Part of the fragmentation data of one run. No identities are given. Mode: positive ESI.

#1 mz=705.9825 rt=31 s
{222.007 [55]  294.937 [58]  332.991 [58]  391.851 [60]  431.663 [60]  447.909 [73]  467.663 [55]  482.709 [71]  582.026 [73]  600.726 [55]  601.983 [55]  602.031 [207]  603.015 [81]  606.775 [83]  623.399 [60]  644.010 [1000]  645.025 [151]  705.973 [446]}

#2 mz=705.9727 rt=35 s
{84.078 [45]  429.918 [53]  451.964 [51]  455.950 [62]  472.823 [49]  472.985 [66]  504.685 [47]  562.009 [42]  582.015 [42]  602.022 [170]  618.227 [42]  621.823 [42]  637.066 [47]  637.997 [51]  644.015 [1000]  645.005 [102]  647.060 [85]  703.993 [53]}

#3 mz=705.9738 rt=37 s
{86.097 [69]  245.931 [42]  247.931 [50]  285.971 [48]  287.812 [43]  293.855 [61]  395.961 [43]  435.920 [48]  540.735 [54]  540.967 [54]  602.026 [213]  644.009 [1000]  644.928 [40]  645.010 [126]  646.008 [45]  647.040 [64]  662.039 [42]  705.976 [396]}

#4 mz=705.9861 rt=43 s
{245.915 [35]  282.911 [48]  288.921 [52]  290.923 [38]  295.064 [35]  385.242 [37]  460.997 [41]  518.011 [44]  534.601 [37]  555.963 [38]  567.726 [40]  602.026 [94]  622.028 [33]  644.012 [1000]  645.012 [163]  646.005 [44]  677.947 [45]  705.986 [198]}

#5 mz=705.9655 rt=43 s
{248.971 [54]  295.913 [72]  350.957 [57]  393.990 [59]  517.935 [69]  535.964 [54]  567.427 [104]  579.941 [52]  583.162 [74]  602.019 [134]  603.027 [121]  622.020 [52]  644.010 [1000]  645.006 [257]  646.017 [54]  685.973 [82]  687.014 [77]  703.996 [106]}

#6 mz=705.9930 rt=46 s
{187.967 [49]  210.922 [68]  227.922 [49]  309.943 [70]  371.970 [62]  393.963 [73]  439.886 [84]  455.978 [84]  502.012 [49]  518.017 [54]  562.021 [62]  602.032 [397]  644.008 [1000]  644.079 [54]  655.989 [59]  657.014 [51]  663.535 [68]  705.991 [549]}

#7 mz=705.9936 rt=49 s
{80.945 [33]  83.019 [28]  115.036 [32]  247.928 [30]  309.950 [26]  415.982 [26]  475.920 [29]  546.689 [38]  562.106 [28]  569.892 [60]  582.009 [65]  585.513 [39]  602.023 [132]  602.969 [50]  622.036 [36]  636.747 [28]  644.015 [1000]  645.026 [80]}

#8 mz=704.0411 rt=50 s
{101.030 [52]  373.955 [54]  398.973 [62]  408.771 [37]  540.005 [46]  541.979 [42]  562.015 [50]  578.103 [42]  602.023 [200]  622.021 [58]  629.744 [62]  638.687 [42]  642.028 [42]  643.940 [46]  644.006 [1000]  645.025 [85]  655.710 [46]  685.967 [87]}

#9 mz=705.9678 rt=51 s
{84.073 [48]  243.908 [59]  246.923 [50]  289.942 [59]  371.124 [51]  392.977 [45]  410.712 [64]  527.110 [42]  561.997 [51]  570.844 [43]  593.629 [51]  604.021 [56]  622.035 [75]  644.007 [1000]  645.012 [164]  645.708 [47]  685.976 [58]  705.978 [621]}

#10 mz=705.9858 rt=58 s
{84.961 [77]  162.968 [53]  306.844 [43]  409.885 [66]  412.850 [40]  413.897 [40]  436.757 [44]  454.776 [46]  455.987 [56]  497.998 [43]  602.040 [87]  622.032 [46]  636.100 [38]  644.012 [1000]  645.001 [144]  646.023 [40]  686.970 [40]  705.981 [367]}

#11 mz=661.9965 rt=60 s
{164.960 [67]  186.964 [81]  341.094 [77]  344.370 [84]  411.975 [60]  413.987 [91]  428.888 [60]  539.400 [128]  560.848 [60]  584.750 [70]  598.762 [70]  598.887 [64]  603.757 [57]  613.562 [67]  622.034 [154]  622.727 [64]  643.671 [60]  659.987 [1000]}

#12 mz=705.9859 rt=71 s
{205.963 [75]  249.967 [96]  263.922 [90]  310.937 [60]  328.900 [72]  367.926 [75]  373.966 [66]  455.995 [63]  518.992 [66]  549.967 [51]  582.022 [178]  584.065 [111]  602.024 [280]  644.010 [1000]  645.040 [66]  645.684 [60]  648.785 [90]  657.971 [51]}

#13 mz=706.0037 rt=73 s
{83.019 [124]  358.872 [101]  375.947 [107]  455.990 [117]  562.018 [94]  577.228 [74]  601.978 [74]  602.019 [218]  603.024 [121]  622.005 [74]  643.883 [141]  644.008 [1000]  644.811 [70]  645.004 [245]  673.372 [107]  678.004 [84]  695.560 [117]  704.075 [104]}

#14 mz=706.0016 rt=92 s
{243.946 [66]  246.919 [63]  311.946 [89]  353.039 [109]  371.957 [59]  443.939 [69]  485.290 [69]  515.933 [109]  519.761 [79]  540.768 [92]  547.975 [119]  601.979 [79]  602.023 [274]  603.016 [63]  644.014 [1000]  645.014 [485]  662.884 [69]  683.986 [63]}

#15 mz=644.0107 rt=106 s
{224.920 [22]  269.999 [28]  337.774 [36]  368.339 [23]  395.269 [28]  443.690 [27]  540.806 [41]  582.014 [28]  602.017 [120]  603.036 [48]  640.761 [27]  641.003 [59]  641.321 [29]  641.487 [54]  642.003 [28]  642.114 [24]  642.147 [36]  644.012 [1000]}

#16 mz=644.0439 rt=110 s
{174.016 [466]  197.981 [261]  232.926 [273]  332.217 [329]  354.906 [318]  397.960 [273]  416.005 [318]  474.813 [329]  495.288 [261]  555.257 [386]  576.640 [273]  598.744 [261]  602.021 [659]  603.009 [443]  623.277 [284]  641.008 [1000]  641.503 [648]  642.490 [318]}

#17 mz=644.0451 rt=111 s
{158.901 [175]  191.954 [240]  221.029 [170]  314.733 [117]  401.424 [134]  477.833 [117]  497.994 [134]  517.184 [123]  546.005 [199]  562.012 [123]  594.813 [187]  599.970 [129]  602.030 [234]  617.984 [199]  622.041 [287]  624.452 [129]  641.001 [1000]  641.532 [222]}

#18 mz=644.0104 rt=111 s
{268.015 [27]  314.897 [31]  328.903 [25]  371.954 [27]  424.754 [30]  468.918 [23]  476.000 [39]  491.046 [31]  495.944 [28]  500.999 [24]  518.002 [31]  561.987 [22]  582.032 [56]  602.020 [49]  641.000 [121]  641.509 [42]  642.012 [28]  644.010 [1000]}

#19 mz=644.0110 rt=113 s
{274.893 [18]  350.945 [22]  382.982 [25]  406.764 [21]  439.965 [19]  477.988 [23]  501.992 [17]  518.014 [18]  544.774 [33]  551.725 [18]  580.723 [18]  580.904 [24]  582.020 [21]  601.980 [26]  602.017 [25]  641.008 [248]  641.521 [55]  644.008 [1000]}

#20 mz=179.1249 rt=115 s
{119.051 [1000]  120.913 [253]  136.931 [366]  143.973 [253]  150.012 [423]  155.058 [423]  157.973 [451]  161.015 [338]  179.123 [718]}

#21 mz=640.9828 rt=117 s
{247.940 [472]  249.899 [528]  335.836 [358]  393.965 [453]  442.307 [472]  461.193 [396]  500.006 [566]  501.184 [396]  523.002 [415]  537.160 [415]  564.739 [472]  571.780 [377]  576.119 [528]  582.018 [1000]  598.689 [547]  601.951 [358]  602.018 [943]  637.981 [358]}

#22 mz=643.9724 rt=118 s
{276.915 [441]  302.898 [407]  393.966 [373]  479.776 [474]  495.886 [729]  499.990 [746]  508.722 [424]  512.718 [492]  522.009 [441]  557.953 [390]  572.783 [492]  602.030 [865]  603.032 [407]  622.034 [474]  637.984 [390]  641.016 [1000]  641.519 [881]  642.008 [678]}

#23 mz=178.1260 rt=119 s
{119.049 [1000]  121.021 [768]  136.927 [651]  140.830 [907]}

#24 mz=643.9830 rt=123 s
{206.934 [209]  232.933 [219]  288.911 [238]  309.954 [209]  353.965 [190]  414.980 [229]  485.951 [257]  489.849 [190]  497.327 [314]  503.164 [219]  528.733 [324]  541.992 [219]  582.022 [562]  602.020 [381]  624.883 [248]  629.446 [390]  641.003 [1000]  642.101 [485]}

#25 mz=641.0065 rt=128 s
{207.941 [314]  244.928 [302]  274.923 [302]  288.952 [279]  351.978 [256]  364.921 [384]  393.979 [256]  472.796 [256]  518.001 [267]  539.988 [279]  547.111 [267]  563.739 [360]  569.705 [349]  582.022 [267]  602.019 [721]  602.077 [256]  603.024 [291]  640.997 [1000]}

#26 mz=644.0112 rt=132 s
{225.998 [47]  250.979 [33]  332.950 [39]  450.002 [47]  488.784 [53]  489.783 [62]  502.674 [60]  542.013 [39]  582.005 [37]  582.035 [51]  601.984 [63]  602.027 [193]  615.071 [35]  622.002 [42]  640.949 [49]  641.003 [163]  642.014 [44]  644.011 [1000]}

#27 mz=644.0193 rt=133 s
{216.993 [29]  248.927 [44]  288.932 [34]  335.811 [40]  385.426 [32]  415.933 [29]  487.574 [25]  500.326 [42]  512.969 [26]  535.043 [28]  549.253 [35]  577.962 [33]  582.021 [37]  602.013 [87]  641.005 [201]  641.735 [26]  641.999 [26]  644.014 [1000]}

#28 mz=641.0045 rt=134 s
{115.016 [262]  189.957 [262]  269.927 [337]  318.940 [225]  328.836 [350]  370.955 [350]  393.973 [350]  430.756 [225]  434.964 [250]  460.983 [275]  473.066 [250]  518.002 [325]  521.989 [438]  558.033 [312]  602.014 [725]  603.710 [387]  638.603 [250]  641.002 [1000]}

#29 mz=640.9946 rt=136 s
{220.060 [561]  270.098 [610]  288.926 [756]  296.930 [634]  311.958 [585]  348.950 [537]  379.035 [829]  414.996 [708]  436.008 [708]  468.863 [537]  494.954 [585]  510.861 [512]  514.660 [537]  542.010 [1000]  551.739 [610]  602.009 [829]  605.102 [708]  616.788 [878]}

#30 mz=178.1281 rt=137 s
{91.051 [404]  98.984 [439]  114.984 [369]  119.002 [439]  132.008 [491]  150.015 [369]  152.973 [878]  155.974 [1000]}

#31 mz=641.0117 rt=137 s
{80.945 [197]  215.018 [286]  280.963 [277]  308.985 [286]  351.903 [384]  353.912 [330]  381.404 [259]  397.396 [232]  421.860 [241]  430.710 [250]  517.996 [250]  543.022 [241]  551.021 [205]  558.988 [223]  567.677 [205]  594.634 [214]  599.667 [214]  602.020 [1000]}

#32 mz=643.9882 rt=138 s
{243.082 [224]  311.981 [173]  335.846 [167]  339.226 [167]  348.007 [179]  401.287 [179]  415.993 [212]  430.954 [212]  495.081 [167]  518.010 [378]  519.933 [205]  528.477 [237]  572.936 [237]  582.017 [192]  602.021 [571]  625.701 [167]  641.002 [1000]  641.506 [327]}

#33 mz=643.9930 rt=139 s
{241.906 [304]  246.920 [253]  254.923 [329]  274.884 [329]  309.953 [329]  410.799 [380]  490.564 [342]  545.554 [443]  563.722 [291]  589.848 [405]  595.379 [342]  599.277 [266]  602.020 [1000]  609.769 [279]  630.086 [266]  640.997 [633]  641.510 [354]  642.010 [329]}

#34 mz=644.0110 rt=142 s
{180.998 [54]  276.884 [50]  328.964 [54]  414.846 [50]  414.992 [87]  435.990 [79]  477.984 [64]  485.901 [77]  528.785 [54]  540.029 [79]  545.933 [58]  549.237 [60]  585.415 [46]  602.018 [222]  638.031 [46]  641.003 [338]  641.508 [95]  644.015 [1000]}

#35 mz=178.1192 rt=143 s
{119.048 [232]  120.964 [46]  178.121 [1000]}

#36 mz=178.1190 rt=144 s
{91.050 [54]  99.977 [48]  119.046 [147]  131.000 [106]  148.086 [65]  149.012 [52]  154.943 [46]  172.954 [65]  178.120 [1000]}

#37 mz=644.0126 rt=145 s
{230.898 [47]  245.940 [48]  316.312 [39]  329.004 [45]  338.008 [44]  395.938 [36]  477.991 [39]  537.425 [56]  538.017 [58]  562.982 [36]  602.039 [76]  603.010 [47]  636.096 [50]  641.006 [213]  641.513 [109]  641.774 [44]  641.991 [58]  644.013 [1000]}

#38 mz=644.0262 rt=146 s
{123.082 [236]  204.888 [179]  220.875 [187]  237.043 [179]  242.142 [260]  297.372 [211]  298.012 [154]  322.851 [154]  368.774 [171]  381.259 [179]  455.870 [252]  501.344 [228]  548.770 [195]  581.872 [203]  598.706 [171]  602.007 [309]  641.001 [1000]  641.289 [195]}

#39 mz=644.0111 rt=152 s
{230.887 [60]  247.937 [62]  270.006 [60]  349.002 [62]  352.946 [73]  414.967 [64]  447.946 [60]  453.776 [54]  495.041 [103]  540.002 [58]  582.015 [113]  596.933 [54]  602.023 [191]  603.028 [56]  640.943 [56]  641.011 [341]  641.498 [79]  644.005 [1000]}

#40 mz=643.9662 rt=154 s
{207.947 [313]  212.919 [373]  247.930 [358]  249.986 [507]  305.030 [313]  313.951 [403]  327.941 [358]  350.223 [373]  364.968 [298]  431.108 [313]  450.935 [298]  540.008 [328]  547.833 [313]  577.678 [552]  582.045 [463]  602.028 [1000]  641.497 [687]  642.011 [537]}

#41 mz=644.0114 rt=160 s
{204.965 [51]  247.940 [58]  267.922 [54]  284.941 [62]  286.936 [66]  290.928 [52]  295.060 [56]  374.913 [49]  380.810 [86]  384.955 [52]  398.993 [49]  433.169 [86]  462.922 [60]  602.025 [204]  603.026 [52]  614.414 [54]  641.008 [337]  644.004 [1000]}

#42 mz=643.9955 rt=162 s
{191.939 [260]  243.932 [260]  261.940 [333]  264.932 [312]  307.993 [333]  413.970 [438]  455.981 [448]  512.860 [250]  513.317 [354]  514.040 [271]  523.179 [365]  538.024 [292]  540.005 [312]  550.998 [292]  602.031 [958]  641.006 [562]  641.507 [1000]  642.045 [260]}

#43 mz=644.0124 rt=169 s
{134.923 [63]  312.002 [73]  317.825 [120]  339.888 [65]  349.129 [42]  370.969 [57]  392.065 [57]  455.976 [94]  459.538 [81]  536.149 [44]  586.525 [73]  586.950 [55]  600.962 [70]  602.037 [99]  617.951 [57]  622.029 [76]  641.005 [206]  644.008 [1000]}

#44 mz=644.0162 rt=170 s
{247.938 [40]  280.871 [42]  290.096 [57]  292.973 [48]  369.899 [37]  502.919 [40]  511.943 [37]  538.021 [37]  539.989 [42]  541.942 [38]  567.426 [35]  602.025 [128]  603.036 [80]  618.896 [35]  619.955 [47]  641.019 [70]  641.492 [53]  644.011 [1000]}

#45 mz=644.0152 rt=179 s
{201.109 [57]  286.985 [68]  321.208 [115]  322.871 [52]  352.015 [73]  374.947 [50]  460.997 [50]  520.375 [90]  540.008 [90]  541.985 [75]  544.752 [73]  602.025 [80]  603.043 [60]  606.077 [52]  625.638 [88]  641.004 [295]  641.530 [70]  644.014 [1000]}

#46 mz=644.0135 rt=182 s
{171.087 [50]  246.905 [57]  278.947 [57]  316.936 [81]  373.963 [63]  423.045 [66]  452.811 [74]  509.790 [53]  543.548 [53]  574.427 [66]  599.247 [63]  602.012 [320]  622.018 [74]  622.591 [88]  640.987 [94]  641.035 [57]  641.493 [59]  644.014 [1000]}

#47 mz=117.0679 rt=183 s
{115.060 [357]  117.069 [1000]}

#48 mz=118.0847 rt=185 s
{76.928 [105]  91.056 [132]  118.084 [1000]}

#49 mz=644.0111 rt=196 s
{172.939 [88]  205.075 [81]  224.978 [88]  267.001 [110]  278.921 [107]  280.968 [78]  299.076 [107]  310.928 [75]  323.228 [153]  472.816 [101]  487.750 [84]  510.303 [120]  559.306 [78]  602.024 [286]  629.566 [84]  640.993 [386]  641.515 [78]  644.015 [1000]}

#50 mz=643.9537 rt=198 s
{269.937 [274]  294.015 [226]  297.113 [255]  346.879 [283]  391.174 [226]  414.042 [236]  442.881 [283]  462.672 [226]  476.008 [302]  497.959 [387]  529.812 [226]  539.999 [377]  574.005 [264]  582.016 [311]  602.006 [1000]  605.229 [274]  641.003 [990]  642.023 [264]}

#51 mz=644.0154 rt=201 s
{130.888 [59]  204.967 [59]  254.922 [83]  286.994 [73]  297.022 [76]  313.344 [90]  351.103 [78]  418.338 [76]  444.774 [66]  472.774 [78]  518.019 [78]  602.007 [210]  612.932 [81]  617.981 [63]  633.496 [66]  641.005 [366]  641.995 [71]  644.010 [1000]}

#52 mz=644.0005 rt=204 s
{135.079 [422]  227.956 [458]  252.931 [337]  311.883 [398]  351.957 [349]  403.878 [362]  411.977 [362]  445.956 [337]  561.304 [422]  566.053 [446]  572.880 [325]  581.178 [422]  602.010 [1000]  614.802 [422]  622.027 [434]  622.057 [470]  641.495 [530]  641.896 [530]}

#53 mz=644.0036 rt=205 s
{158.914 [100]  221.024 [74]  258.916 [76]  265.068 [82]  451.096 [71]  467.466 [82]  477.508 [97]  486.924 [71]  494.032 [97]  507.768 [97]  540.003 [244]  562.005 [100]  566.770 [85]  602.025 [156]  608.817 [76]  641.005 [168]  641.499 [115]  644.007 [1000]}

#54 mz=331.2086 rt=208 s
{83.022 [63]  102.951 [96]  175.995 [89]  212.979 [70]  245.081 [54]  245.129 [40]  250.878 [59]  272.895 [80]  283.889 [59]  285.140 [42]  288.946 [49]  308.903 [44]  308.972 [54]  311.010 [59]  329.181 [103]  329.203 [119]  331.208 [1000]}

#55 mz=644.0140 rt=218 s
{145.012 [70]  245.081 [56]  281.033 [49]  288.066 [103]  291.947 [52]  392.824 [52]  425.096 [60]  435.929 [56]  441.419 [52]  448.957 [54]  492.136 [60]  517.988 [54]  559.166 [66]  578.937 [50]  584.887 [54]  641.000 [120]  642.008 [72]  644.015 [1000]}

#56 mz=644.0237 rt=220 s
{155.031 [604]  178.966 [453]  243.940 [585]  270.921 [585]  276.971 [528]  337.953 [528]  355.884 [491]  417.964 [509]  426.945 [491]  455.989 [453]  466.116 [604]  470.042 [528]  474.827 [491]  584.499 [642]  594.655 [661]  595.861 [585]  602.018 [981]  641.006 [1000]}

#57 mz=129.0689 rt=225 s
{96.996 [41]  104.981 [37]  129.069 [1000]}

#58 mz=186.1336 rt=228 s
{75.027 [103]  84.956 [64]  86.102 [54]  90.948 [77]  93.068 [72]  103.058 [56]  117.978 [79]  123.915 [70]  127.091 [54]  145.103 [203]  163.088 [66]  163.114 [1000]  163.844 [66]  163.939 [62]  164.113 [68]  165.108 [58]  179.984 [52]  181.126 [358]}

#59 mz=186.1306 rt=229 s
{75.023 [285]  87.027 [57]  127.094 [85]  145.103 [298]  145.962 [105]  163.114 [1000]  181.111 [52]}

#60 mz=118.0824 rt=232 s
{74.951 [69]  118.085 [1000]}

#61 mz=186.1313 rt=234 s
{75.025 [144]  99.065 [47]  105.067 [71]  107.050 [60]  112.009 [43]  127.093 [191]  139.066 [56]  145.081 [45]  145.103 [258]  146.106 [79]  159.076 [73]  159.968 [64]  162.092 [75]  163.113 [1000]  164.112 [204]  181.127 [468]  182.129 [56]  186.132 [468]}

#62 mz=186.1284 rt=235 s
{75.024 [77]  82.070 [39]  93.039 [75]  95.016 [44]  97.046 [41]  107.047 [62]  117.978 [77]  127.092 [67]  128.093 [97]  135.082 [39]  141.960 [48]  145.102 [303]  146.102 [47]  162.939 [69]  163.114 [1000]  163.961 [45]  181.125 [148]  182.129 [83]}

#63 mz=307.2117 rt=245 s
{108.043 [107]  121.010 [166]  123.118 [91]  153.001 [98]  155.017 [130]  171.012 [169]  183.101 [85]  193.963 [75]  208.831 [121]  214.881 [78]  223.094 [78]  223.114 [156]  239.116 [205]  265.804 [85]  289.194 [75]  297.104 [91]  305.154 [104]  307.211 [1000]}

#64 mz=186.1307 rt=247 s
{75.024 [29]  77.020 [31]  83.082 [26]  99.063 [60]  117.072 [42]  117.974 [26]  126.056 [28]  127.094 [168]  129.088 [29]  139.079 [23]  143.091 [32]  145.102 [124]  163.114 [1000]  163.956 [42]  164.117 [29]  181.124 [147]  186.133 [151]}

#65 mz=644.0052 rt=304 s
{149.092 [86]  210.946 [77]  275.191 [88]  308.831 [61]  317.929 [80]  359.036 [69]  411.690 [55]  426.860 [50]  441.029 [50]  471.862 [91]  562.431 [66]  584.520 [55]  588.918 [66]  619.005 [86]  620.961 [47]  641.010 [77]  641.538 [166]  644.008 [1000]}

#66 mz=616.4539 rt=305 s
{212.916 [778]  225.929 [456]  227.924 [450]  243.944 [825]  246.919 [819]  247.929 [725]  248.915 [556]  267.938 [754]  269.939 [719]  287.948 [684]  289.942 [690]  331.949 [684]  351.962 [831]  393.966 [661]  413.967 [743]  475.989 [731]  540.007 [1000]  558.016 [597]}

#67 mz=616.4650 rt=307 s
{175.132 [540]  229.926 [591]  243.942 [489]  246.920 [727]  247.927 [460]  254.928 [591]  263.948 [511]  265.945 [438]  267.940 [523]  274.932 [608]  309.956 [460]  311.946 [534]  331.955 [426]  415.968 [460]  475.986 [619]  477.986 [506]  540.004 [1000]  616.469 [784]}

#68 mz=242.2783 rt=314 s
{81.069 [61]  110.058 [108]  176.956 [59]  221.256 [71]  223.173 [86]  242.281 [1000]}

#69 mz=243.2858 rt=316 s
{209.949 [207]  243.285 [1000]}

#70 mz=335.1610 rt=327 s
{90.975 [90]  119.086 [90]  169.099 [81]  177.113 [51]  207.044 [72]  219.965 [57]  227.187 [72]  249.180 [57]  251.866 [96]  252.171 [78]  265.132 [57]  266.861 [63]  275.161 [57]  283.157 [114]  295.063 [96]  303.368 [99]  333.199 [69]  335.161 [1000]}

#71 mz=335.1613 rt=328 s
{87.040 [51]  123.075 [67]  124.082 [67]  176.986 [74]  179.998 [58]  235.163 [47]  251.086 [51]  254.139 [56]  259.036 [56]  275.142 [77]  333.120 [37]  333.165 [40]  333.197 [74]  335.160 [1000]}

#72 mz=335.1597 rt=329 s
{84.958 [92]  125.093 [57]  139.032 [51]  139.116 [116]  165.127 [86]  208.967 [86]  227.196 [57]  249.180 [70]  263.102 [114]  318.876 [73]  335.161 [1000]}

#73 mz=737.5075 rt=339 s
{115.957 [39]  169.004 [34]  193.143 [42]  234.189 [55]  313.033 [31]  350.187 [31]  371.153 [38]  380.380 [44]  407.132 [74]  429.005 [32]  442.763 [28]  505.311 [28]  566.942 [27]  626.010 [49]  655.019 [35]  716.061 [57]  734.549 [101]  737.505 [1000]}

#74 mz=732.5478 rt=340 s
{99.081 [204]  115.072 [191]  117.088 [309]  233.171 [148]  422.867 [167]  512.769 [99]  541.393 [173]  634.145 [111]  635.013 [173]  679.454 [111]  691.022 [111]  716.332 [136]  716.655 [111]  730.213 [142]  732.552 [1000]}

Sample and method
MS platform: maXis
Study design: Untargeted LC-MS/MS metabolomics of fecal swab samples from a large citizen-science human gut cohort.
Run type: blank
Project: AmericanGut3K dataset
